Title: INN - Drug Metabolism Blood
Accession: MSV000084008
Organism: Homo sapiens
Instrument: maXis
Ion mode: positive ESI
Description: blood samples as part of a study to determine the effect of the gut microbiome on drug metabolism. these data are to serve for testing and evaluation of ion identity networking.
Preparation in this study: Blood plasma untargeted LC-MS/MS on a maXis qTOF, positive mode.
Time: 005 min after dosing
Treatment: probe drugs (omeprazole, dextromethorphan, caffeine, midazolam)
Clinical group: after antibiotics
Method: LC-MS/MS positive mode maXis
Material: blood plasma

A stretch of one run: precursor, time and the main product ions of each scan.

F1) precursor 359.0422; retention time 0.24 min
Peak m/z	INTENSITY
359.043	100
269.046	18
301.034	10
204.021	8
315.056	5
199.989	5
255.033	3
270.051	3
287.054	2
283.027	2
96.921	2
160.030	2
271.062	2
80.948	2
257.045	2
323.020	2
126.973	2
114.893	1

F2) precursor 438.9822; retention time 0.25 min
Peak m/z	INTENSITY
403.006	100
381.024	20
80.947	16
404.014	12
198.861	11
222.892	9
256.817	8
261.010	8
200.855	6
405.001	6
140.903	6
82.944	5
398.997	5
382.025	5
261.045	4
224.886	4
207.010	3
149.989	3

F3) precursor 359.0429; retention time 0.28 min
Peak m/z	INTENSITY
359.044	100
269.047	14
199.988	11
301.036	6
138.050	4
287.056	3
204.022	3
146.017	2
255.023	2
270.045	2
182.080	2
134.016	2
341.038	2
315.052	2
237.018	1
156.023	1
133.980	1
263.321	1

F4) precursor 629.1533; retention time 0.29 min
Peak m/z	INTENSITY
337.060	100
338.063	16
315.080	12
629.149	10

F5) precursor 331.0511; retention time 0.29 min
Peak m/z	INTENSITY
331.052	100
287.055	25
305.062	19
243.062	14
225.054	10
269.042	8
203.053	5
198.009	4
164.920	4
261.072	4
138.022	4
244.059	3
215.070	3
183.046	3
96.923	3
150.972	3
211.036	3
262.077	2

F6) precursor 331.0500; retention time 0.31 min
Peak m/z	INTENSITY
331.050	100
243.065	24
305.066	17
269.045	17
225.051	15
287.054	14
124.008	12
183.040	8
96.919	6
117.070	6
140.005	6
306.051	5
181.067	5
303.013	5
154.046	5
142.007	4
164.914	4
287.020	4

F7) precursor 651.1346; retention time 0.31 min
Peak m/z	INTENSITY
315.078	100
359.041	64
651.135	40
316.080	16
360.044	15
403.007	6
269.047	5
301.034	3
438.987	3

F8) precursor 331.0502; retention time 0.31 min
Peak m/z	INTENSITY
331.052	100
287.052	17
305.063	15
225.050	6
164.020	4
195.045	3
271.037	3
269.040	3
164.971	2
171.052	2
306.058	2
162.065	2
243.063	2
231.060	2
142.017	2
240.994	2
251.037	2
261.081	2

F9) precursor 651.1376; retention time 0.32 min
Peak m/z	INTENSITY
315.079	100
359.043	83
651.137	33
316.083	12
269.043	10
360.040	8
403.007	5
438.989	5
270.052	5
381.021	5
203.077	4
317.091	4
361.045	4
182.043	3

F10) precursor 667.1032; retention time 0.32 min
Peak m/z	INTENSITY
667.101	100
375.011	85
315.082	60
316.081	26
622.027	22
376.016	22
337.063	16
396.992	12
623.058	10
338.060	8
647.093	8
377.004	7
331.056	6
621.726	6
592.869	6
355.035	6
423.848	6
489.991	5

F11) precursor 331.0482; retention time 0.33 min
Peak m/z	INTENSITY
331.051	100
287.055	16
305.067	13
243.059	11
225.052	9
269.037	7
247.053	7
261.075	5
306.065	5
207.044	5
305.036	5
297.037	4
296.265	4
162.050	4
175.074	3
282.974	3
304.898	3
241.045	3

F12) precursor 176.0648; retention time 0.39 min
Peak m/z	INTENSITY
176.064	100
137.032	11
146.995	9

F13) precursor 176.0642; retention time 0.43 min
Peak m/z	INTENSITY
176.067	100
160.074	12
84.043	11
132.001	11
151.938	10
133.933	8

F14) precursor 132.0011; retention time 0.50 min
Peak m/z	INTENSITY
86.096	100
87.098	6

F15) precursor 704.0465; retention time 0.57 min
Peak m/z	INTENSITY
644.012	100
645.013	11
543.857	6
191.040	6
339.109	6
543.251	5
648.147	5
370.937	5
560.739	5
554.939	5
485.886	4
583.986	4
344.104	4
512.909	4
566.919	4
654.966	3
315.077	3
609.308	3

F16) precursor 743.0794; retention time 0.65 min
Peak m/z	INTENSITY
644.011	100
122.055	15
412.970	14
645.036	9
631.787	9
332.982	8
125.037	7
643.904	7
211.054	7
564.031	6
714.997	6
312.991	6
497.977	6
719.011	6
684.917	5

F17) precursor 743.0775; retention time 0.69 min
Peak m/z	INTENSITY
644.016	100
645.019	19
643.961	12
609.543	9
706.853	8
555.430	7
581.889	6
574.032	6
614.965	6
561.074	6
482.947	6
644.913	6
210.046	5
497.850	5
320.854	5
496.975	5
527.980	5
581.927	5

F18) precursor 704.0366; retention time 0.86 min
Peak m/z	INTENSITY
644.012	100
645.015	37
621.734	5
273.959	4
613.924	4
697.100	4
571.026	3
645.882	3

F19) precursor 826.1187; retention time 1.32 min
Peak m/z	INTENSITY
622.031	100
623.027	21
205.098	19
730.726	6
188.045	6
532.841	5
561.711	5
644.011	5
146.059	5
476.021	5
188.064	4
189.074	4
606.990	4
395.086	4
206.105	4
612.909	4
609.906	4
619.968	3

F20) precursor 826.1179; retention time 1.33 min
Peak m/z	INTENSITY
622.028	100
205.097	26
623.029	13
188.066	10
206.092	6
784.746	5
488.193	5
397.197	5
540.004	5
649.065	5
618.962	5
643.984	5
779.995	4
631.023	4
146.060	4
622.742	4
415.972	4
621.740	4

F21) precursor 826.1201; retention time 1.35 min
Peak m/z	INTENSITY
622.028	100
205.095	37
623.032	23
188.072	9
710.968	7
644.006	6
764.394	6
624.031	6
189.058	5
540.993	5
521.024	5
206.108	5
205.060	5
688.815	4
788.792	4
308.922	4
249.055	4
227.921	4

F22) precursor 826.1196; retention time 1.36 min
Peak m/z	INTENSITY
622.030	100
205.094	27
188.070	24
623.031	8
644.019	5
623.100	3
539.996	3
730.967	3

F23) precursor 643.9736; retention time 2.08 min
Peak m/z	INTENSITY
639.967	100
83.022	94
446.846	83
162.079	80
442.887	77
480.876	66
557.225	63
524.415	60
640.707	60
426.904	51
510.903	49

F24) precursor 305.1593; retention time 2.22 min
Peak m/z	INTENSITY
305.162	100
290.171	12
299.907	8
268.962	6

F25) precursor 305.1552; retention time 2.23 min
Peak m/z	INTENSITY
305.154	100
168.075	11
242.918	6
218.042	5
98.983	4
273.139	4

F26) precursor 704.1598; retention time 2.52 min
Peak m/z	INTENSITY
644.012	100
645.013	33
204.084	14
646.016	7
292.098	6
520.290	6
228.134	5
110.029	5
548.359	5
133.990	5
256.083	4
480.658	4
644.219	4
177.044	4
197.009	4
490.973	4
484.810	4
360.190	4

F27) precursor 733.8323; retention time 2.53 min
Peak m/z	INTENSITY
645.328	100
445.248	94
733.838	94
185.056	41
702.880	36
322.002	34
632.386	34
372.122	32
724.342	32
260.082	31
695.604	31
662.265	28
519.301	26
446.914	25
242.068	24
628.013	24
139.046	22
645.910	22

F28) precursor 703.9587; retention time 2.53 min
Peak m/z	INTENSITY
644.011	100
645.011	20
274.088	13
204.088	12
292.102	5
394.216	5
256.080	5
355.175	5
188.079	4
468.876	4
613.032	4
323.880	4
425.223	4
644.082	4
646.850	4
422.813	4
540.256	4
84.047	4

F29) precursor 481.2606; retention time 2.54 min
Peak m/z	INTENSITY
481.261	100
448.964	9
394.937	8
304.164	7
178.886	6
382.921	6
361.024	6
328.223	5
359.242	5
294.036	5
391.157	5
410.190	5
394.354	4

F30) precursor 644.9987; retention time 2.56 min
Peak m/z	INTENSITY
456.912	100
539.048	83
617.843	78
404.983	76
273.888	66
468.971	53
376.952	52
425.088	47
557.837	45
641.870	45
555.503	43
326.821	40
298.916	38
409.962	34
508.933	34
582.918	34
624.703	34
447.782	29

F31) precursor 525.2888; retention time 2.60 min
Peak m/z	INTENSITY
525.295	100
289.158	14
338.953	14
350.888	11
455.074	8
467.511	8
178.939	8
388.873	8
287.150	8
443.512	8
391.847	7
394.785	7
408.881	7
485.866	7
324.880	7
370.845	7
482.900	6
420.039	6

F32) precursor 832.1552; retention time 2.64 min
Peak m/z	INTENSITY
211.129	100
209.121	18
811.319	10
265.092	9
644.001	9
705.469	9
714.968	9
512.703	8
293.119	8
580.978	7
500.757	7
235.138	7
674.249	7
132.985	7
710.870	7
540.626	7
747.220	7
780.548	7

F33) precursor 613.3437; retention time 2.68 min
Peak m/z	INTENSITY
613.342	100
532.916	17
288.929	12
428.872	10
301.973	9
512.849	9
545.130	9
418.976	8
478.936	8
486.902	8
285.123	8
490.723	8
525.342	8
586.792	8
301.118	7
345.095	7
556.833	7
508.889	6

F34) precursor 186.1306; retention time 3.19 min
Peak m/z	INTENSITY
163.115	100
186.127	40
127.091	33
181.123	27
145.105	21
103.058	15
164.119	14
142.059	12
95.015	11
128.946	10
144.952	10
79.020	10
83.085	9
144.094	9
144.994	9
167.059	9
145.083	8
182.109	8

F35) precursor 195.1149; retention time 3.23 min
Peak m/z	INTENSITY
195.114	100
152.079	8
159.017	8

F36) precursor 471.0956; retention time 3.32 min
Peak m/z	INTENSITY
164.919	100
431.151	15
200.897	14
413.141	14
166.920	13
147.106	11
382.075	10
142.944	9
304.947	9
364.976	9
142.910	9
246.903	9
453.152	9
299.124	8
445.143	8
428.865	8
161.134	8
296.258	7

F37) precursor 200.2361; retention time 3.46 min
Peak m/z	INTENSITY
200.238	100
137.963	16
82.942	13
80.947	10

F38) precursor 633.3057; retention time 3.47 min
Peak m/z	INTENSITY
633.305	100
457.274	78
458.286	31
199.016	24
281.247	23
599.240	17
400.335	16
274.985	12
282.230	12
540.346	12
399.358	11
454.355	11
477.195	10
517.076	10
558.375	10
263.158	9
398.125	9
539.092	9

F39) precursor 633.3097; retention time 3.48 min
Peak m/z	INTENSITY
633.310	100
281.242	38
457.274	38
458.273	17
576.897	10
614.263	10
576.389	9
541.517	8
140.064	8
459.285	7
283.238	7
371.155	7
242.899	7
311.101	6
631.279	6
199.026	6
567.045	6
270.887	6

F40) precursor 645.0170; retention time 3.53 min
Peak m/z	INTENSITY
645.014	100
504.804	49
156.883	44
583.141	44
357.177	43
227.127	42
450.865	40
518.920	40
437.182	39
272.912	38
356.813	38
471.942	38
541.045	38
565.022	38
555.958	36
488.842	35
578.878	35
539.891	34

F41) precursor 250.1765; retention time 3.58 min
Peak m/z	INTENSITY
250.176	100
163.148	7
209.865	5
190.139	4

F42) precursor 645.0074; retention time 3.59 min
Peak m/z	INTENSITY
645.004	100
624.927	40
547.209	36
83.023	33
290.953	32
516.710	32
153.051	30
244.982	29
592.173	28
557.630	26
537.043	26
542.938	26
177.036	25
415.144	25
524.720	24
294.904	23
471.299	22
472.292	20

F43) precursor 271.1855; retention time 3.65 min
Peak m/z	INTENSITY
271.186	100
164.070	17
248.112	8
163.146	8
183.080	7
142.940	5

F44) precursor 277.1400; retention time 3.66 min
Peak m/z	INTENSITY
277.140	100
174.941	6
173.048	5
212.876	5
163.073	4
231.214	4
217.158	2
117.092	2

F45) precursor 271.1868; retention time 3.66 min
Peak m/z	INTENSITY
271.185	100
255.158	16
195.142	13
116.058	9
225.183	7
118.991	7
134.995	5
230.989	5
228.994	4

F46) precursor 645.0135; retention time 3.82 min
Peak m/z	INTENSITY
293.079	100
645.006	98
526.842	84
610.631	82
545.947	71
357.174	69
386.808	69
534.929	69
466.978	64
498.867	62
604.118	62
341.169	60
415.945	60
480.825	60
448.832	58
518.825	56
398.900	53
489.822	53

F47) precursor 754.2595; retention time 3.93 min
Peak m/z	INTENSITY
299.134	100
584.266	64
585.266	57
450.114	32
286.134	21
468.129	14
736.255	12
584.318	12
271.142	12
269.106	10
300.144	10
452.102	10
271.109	10
329.088	10
451.109	9
586.253	8
388.376	8
468.855	7

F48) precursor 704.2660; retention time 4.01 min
Peak m/z	INTENSITY
644.015	100
645.010	14
547.336	11
527.146	8
84.910	8
622.931	8
99.043	7
636.021	7
685.046	6
640.984	6
488.723	6
503.726	6
428.992	6
257.125	5
698.324	5
324.852	5
558.987	5
502.016	4

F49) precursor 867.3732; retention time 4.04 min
Peak m/z	INTENSITY
453.168	100
454.170	27
455.175	9
456.169	9
437.196	7
453.241	6
133.087	5
762.866	5
548.267	5
764.120	5
394.810	5
710.520	5
447.158	5
661.308	5
621.935	4
698.875	4
864.992	4
806.892	4

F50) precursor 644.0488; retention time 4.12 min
Peak m/z	INTENSITY
466.844	100
442.802	89
80.946	85
360.070	83
418.764	78
440.954	74
625.080	74
600.289	67
460.280	63
498.782	63
599.736	63
507.209	61
464.862	57
341.919	54
271.014	48
518.909	48
523.740	48
572.427	48

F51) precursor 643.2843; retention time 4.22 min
Peak m/z	INTENSITY
643.294	100
283.020	39
481.240	22
401.266	20
625.284	19
482.234	13
335.147	12
609.152	12
532.990	11
287.018	11
323.151	11
270.228	11
464.216	11
147.118	11
311.237	11
463.146	11
265.011	10
97.099	10

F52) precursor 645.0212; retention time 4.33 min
Peak m/z	INTENSITY
645.014	100
446.189	66
285.012	62
531.749	52
194.998	49
445.119	49
226.971	45
609.283	45
248.924	44
328.937	44
427.940	44
606.962	44
641.352	44
290.916	43
496.403	39
184.901	38
584.271	38
436.048	36

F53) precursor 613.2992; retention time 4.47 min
Peak m/z	INTENSITY
313.153	100
613.305	41
314.152	19
611.274	14
568.068	9
256.077	8
491.247	7
140.070	6
450.993	6
133.085	6
234.897	6
239.117	6
450.135	6
317.201	6
469.003	6
135.969	5
301.160	5
437.180	5

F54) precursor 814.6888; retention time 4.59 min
Peak m/z	INTENSITY
184.071	100
185.075	10
642.448	8
215.135	7
443.300	7
507.184	7
161.167	6
196.869	6
611.195	6
408.247	5
570.695	5
604.880	5
796.992	5
390.848	5
421.256	4
758.968	4
522.084	4
430.037	4

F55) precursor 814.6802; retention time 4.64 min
Peak m/z	INTENSITY
184.072	100
772.990	8
87.045	8
643.186	7
216.922	7
760.419	6
814.681	6
80.950	6
279.127	6
631.005	6
331.229	5
515.943	5
539.109	5
527.185	5
593.187	5
630.695	5
771.954	5
772.936	4

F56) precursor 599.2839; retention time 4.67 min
Peak m/z	INTENSITY
313.153	100
560.939	17
287.133	15
315.156	13
249.924	12
301.131	12
311.294	11
141.088	11
426.329	11
427.138	11
466.890	11
247.795	10
314.159	10
366.812	9
541.125	9
343.808	9
580.026	9
393.147	8

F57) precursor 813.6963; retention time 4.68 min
Peak m/z	INTENSITY
184.073	100
813.697	23
99.991	6
86.100	6
115.061	5
400.748	5
147.103	5
124.997	5
630.485	5
654.390	5
184.045	5
186.071	5
349.123	5
503.339	5
654.122	5
367.140	5
776.420	5
368.891	4

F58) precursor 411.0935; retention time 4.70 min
Peak m/z	INTENSITY
411.089	100
409.241	10
292.924	8
115.963	7
388.127	7
331.222	7
357.272	6
369.730	6
376.277	5
353.892	5
151.040	5
170.082	5
329.138	4
347.240	4
82.027	4
83.020	4
155.144	4
265.274	4

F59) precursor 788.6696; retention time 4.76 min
Peak m/z	INTENSITY
184.073	100
185.074	10
788.680	10
279.902	8
778.991	8
309.152	8
524.951	8
716.279	8
775.383	8
559.046	7
595.604	7
597.204	7
610.113	7
785.691	6
337.090	6
526.877	6
672.083	6
284.845	6

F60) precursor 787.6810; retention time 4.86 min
Peak m/z	INTENSITY
184.071	100
787.673	23
455.153	8
749.372	7
670.838	6
690.955	6
86.094	6
512.113	6
239.994	5
403.192	5
265.131	5
382.754	5
593.681	5
623.102	5
459.299	5
678.216	4
211.133	4
185.083	4

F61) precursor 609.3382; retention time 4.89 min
Peak m/z	INTENSITY
609.340	100
226.956	14
511.551	12
606.446	12
180.060	11
149.061	11
409.222	11
128.952	10
257.910	10
492.252	10
572.294	10
507.145	9
517.397	9
569.986	8
531.113	7
495.756	7
344.854	7
317.198	6

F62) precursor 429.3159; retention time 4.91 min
Peak m/z	INTENSITY
429.316	100
209.111	12
202.968	10
120.987	10
252.934	10
413.278	10
184.038	9
393.279	9
245.152	8
343.214	8
83.083	8
221.066	8
370.188	8
391.349	7
427.265	6
353.921	6
216.866	6
383.891	5

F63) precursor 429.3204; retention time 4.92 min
Peak m/z	INTENSITY
429.316	100
413.336	20
381.223	17
209.114	14
175.152	14
426.289	12
409.193	12
427.317	12
269.225	11
383.185	10
389.239	10
148.124	9
327.257	9
345.206	9
418.823	9
427.233	9
107.965	9
263.160	9

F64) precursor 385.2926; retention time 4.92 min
Peak m/z	INTENSITY
385.292	100
337.209	10
341.920	8
138.907	7
325.323	7
329.203	6
285.171	6
365.296	6
192.950	5
265.152	5
165.089	4
383.189	4

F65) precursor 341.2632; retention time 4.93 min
Peak m/z	INTENSITY
341.265	100
251.156	12
179.068	11
93.035	9
298.162	9
80.950	9
296.037	8
339.165	8
339.249	6
159.111	6

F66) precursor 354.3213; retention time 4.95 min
Peak m/z	INTENSITY
354.319	100
331.303	86
332.302	34
117.073	28
95.014	27
349.313	18
111.062	16
313.289	14
99.061	13
317.279	11
139.143	11
293.264	10
311.273	10
333.283	10
147.082	10
191.148	10
101.045	10
337.262	10

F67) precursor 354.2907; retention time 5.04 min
Peak m/z	INTENSITY
331.304	100
313.289	43
77.005	24
295.280	20
117.074	19
349.304	18
111.113	16
145.102	15
95.015	14
274.032	13
314.037	12
332.301	11
147.069	10
103.056	10
167.109	10
131.089	9
296.287	9
75.026	9

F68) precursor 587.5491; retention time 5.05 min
Peak m/z	INTENSITY
587.547	100
419.334	13
435.326	13
377.877	10
558.029	10
451.017	9
573.536	9
207.106	9
560.252	9
458.133	8
257.148	8
299.141	8
171.082	8
323.192	8
555.397	8
501.077	8
295.179	7
547.318	7

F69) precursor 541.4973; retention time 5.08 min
Peak m/z	INTENSITY
312.292	100
524.497	81
185.013	76
342.153	65
169.078	55
211.211	55
539.325	53
379.263	52
447.323	52
471.430	50
409.349	44
280.946	42
354.978	42
261.171	37
428.691	37
525.325	37
463.318	35
371.191	34

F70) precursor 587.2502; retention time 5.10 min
Peak m/z	INTENSITY
299.139	100
301.115	54
278.917	34
461.927	31
345.185	29
423.505	29
552.343	29
585.305	28
203.208	25
564.917	25
479.316	24
551.270	24
426.316	23
277.233	22
341.206	21
533.319	21
538.399	21
584.181	19

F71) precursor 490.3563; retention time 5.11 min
Peak m/z	INTENSITY
490.357	100
487.345	48
471.346	30
297.214	29
363.803	27
418.111	26
488.310	25
174.096	21
407.331	21
196.852	20
408.340	20
392.834	19
429.360	18
452.874	18
476.388	18
453.261	17
121.102	17
306.996	15

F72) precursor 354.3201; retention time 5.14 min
Peak m/z	INTENSITY
331.304	100
77.006	41
332.306	28
131.088	28
354.319	26
314.295	18
117.072	16
121.071	11
101.040	10
169.122	10
256.234	10
111.120	8
158.943	8
330.656	8
313.288	8
129.071	8
85.101	7
352.321	7

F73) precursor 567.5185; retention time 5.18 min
Peak m/z	INTENSITY
567.517	100
565.567	62
282.280	22
550.509	20
299.311	18
327.334	16
310.306	15
251.129	15
239.026	14
279.229	13
565.392	13
389.279	13
509.315	13
117.089	12
184.068	11
435.793	10
523.861	10
551.262	10

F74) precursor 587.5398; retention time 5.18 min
Peak m/z	INTENSITY
557.997	100
254.828	82
569.529	80
426.814	78
233.025	76
448.817	76
159.966	73
567.508	69
429.767	67
463.154	64
570.331	64
297.103	62
336.260	62
289.105	58
584.252	58
201.102	53
425.214	53
567.382	53
